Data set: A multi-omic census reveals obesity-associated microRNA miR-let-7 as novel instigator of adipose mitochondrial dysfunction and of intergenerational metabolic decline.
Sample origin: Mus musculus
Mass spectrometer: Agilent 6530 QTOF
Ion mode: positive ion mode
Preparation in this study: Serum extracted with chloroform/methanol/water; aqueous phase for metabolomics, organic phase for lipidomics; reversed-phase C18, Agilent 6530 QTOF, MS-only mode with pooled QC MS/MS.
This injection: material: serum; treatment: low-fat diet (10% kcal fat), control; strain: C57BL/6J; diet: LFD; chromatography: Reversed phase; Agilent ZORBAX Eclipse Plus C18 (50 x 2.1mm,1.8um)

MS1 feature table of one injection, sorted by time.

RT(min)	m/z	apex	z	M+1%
4.21	223.989	9.3e2	-	-
4.21	441.201	9.4e2	-	-
4.21	404.244	8.9e2	-	-
4.21	90.009	6.8e2	-	-
4.22	329.205	1.3e3	-	-
4.22	144.065	1.2e3	-	-
4.22	150.057	1.1e3	-	-
4.22	174.059	1.1e3	-	-
4.22	147.077	7.9e2	-	-
4.22	183.082	7.6e2	-	-
4.22	263.140	7.5e2	-	-
4.22	201.123	7.3e2	-	-
4.23	319.195	3.5e3	-	-
4.23	913.883	1.2e3	-	-
4.23	116.071	8.0e2	-	-
4.23	928.847	7.1e2	-	-
4.23	575.208	2.7e3	1	24
4.23	83.050	2.1e3	-	-
4.23	340.185	1.2e3	-	-
4.23	919.363	1.0e3	-	-
4.23	972.432	9.7e2	-	-
4.23	262.135	7.8e2	-	-
4.24	847.827	3.8e3	2	79
4.24	118.086	3.6e3	-	-
4.24	662.311	2.9e3	2	65
4.24	560.231	2.3e3	3	96
4.24	555.901	1.9e3	-	-
4.24	842.846	1.6e3	-	-
4.24	240.141	1.3e3	-	-
4.24	839.839	3.6e3	2	81
4.24	498.254	2.5e3	-	-
4.24	420.426	2.5e3	2	34
4.24	879.439	1.7e3	-	-
4.24	810.900	1.5e3	-	-
4.24	276.142	1.1e3	-	-
4.24	554.911	9.5e2	-	-
4.25	424.419	2.3e3	2	45
4.25	416.932	1.1e3	-	-
4.25	812.778	9.2e2	-	-
4.25	421.178	9.1e2	-	-
4.25	174.113	8.8e2	-	-
4.25	529.168	6.8e2	-	-
4.25	830.244	3.4e3	1	61
4.25	621.229	1.8e3	-	-
4.25	424.175	7.5e2	-	-
4.26	547.308	3.1e3	-	-
4.26	748.400	2.1e3	-	-
4.26	748.648	2.0e3	-	-
4.26	656.323	1.7e3	1	38
4.26	718.324	1.4e3	1	42
4.26	837.734	1.2e3	-	-
4.26	486.585	1.1e3	-	-
4.26	740.361	1.4e3	2	82
4.26	377.141	1.3e3	-	-
4.26	834.249	1.1e3	-	-
4.26	748.153	1.1e3	-	-
4.26	473.269	8.6e2	-	-
4.27	76.040	3.6e3	-	-
4.27	401.247	1.1e3	-	-
4.27	381.137	1.1e3	-	-
4.27	262.164	1.5e3	-	-
4.27	161.097	1.5e3	-	-
4.27	598.283	1.3e3	-	-
4.27	85.065	7.5e2	-	-
4.28	347.133	3.2e3	-	-
4.28	432.088	2.6e3	-	-
4.28	311.169	1.6e3	-	-
4.28	597.789	1.1e3	-	-
4.28	735.772	9.2e2	2	116
4.28	685.856	7.8e2	-	-
4.29	838.443	3.1e3	1	50
4.29	619.235	2.4e3	-	-
4.29	781.330	1.7e3	2	70
4.29	284.150	1.4e3	-	-
4.29	614.276	9.2e2	-	-
4.29	318.120	8.7e2	-	-
4.29	419.729	3.6e3	2	63
4.29	380.200	1.4e3	-	-
4.29	504.240	8.0e2	-	-
4.29	860.422	7.0e2	-	-
4.30	594.820	3.0e3	2	65
4.30	144.081	3.0e3	-	-
4.30	597.264	1.2e3	-	-
4.30	239.151	7.0e2	-	-
4.30	595.070	3.0e3	2	43
4.30	792.766	2.3e3	3	126
4.30	154.966	7.3e2	-	-
4.30	195.994	7.1e2	-	-
4.30	68.995	7.1e2	-	-
4.30	447.191	7.1e2	-	-
4.31	114.066	2.6e3	-	-
4.31	319.140	9.1e2	-	-
4.31	671.263	9.0e2	-	-
4.31	373.235	8.2e2	-	-
4.31	411.185	7.7e2	-	-
4.31	325.145	4.0e3	-	-
4.31	665.256	1.7e3	-	-
4.31	155.069	9.5e2	-	-
4.31	178.125	9.2e2	-	-
4.31	257.099	8.9e2	-	-
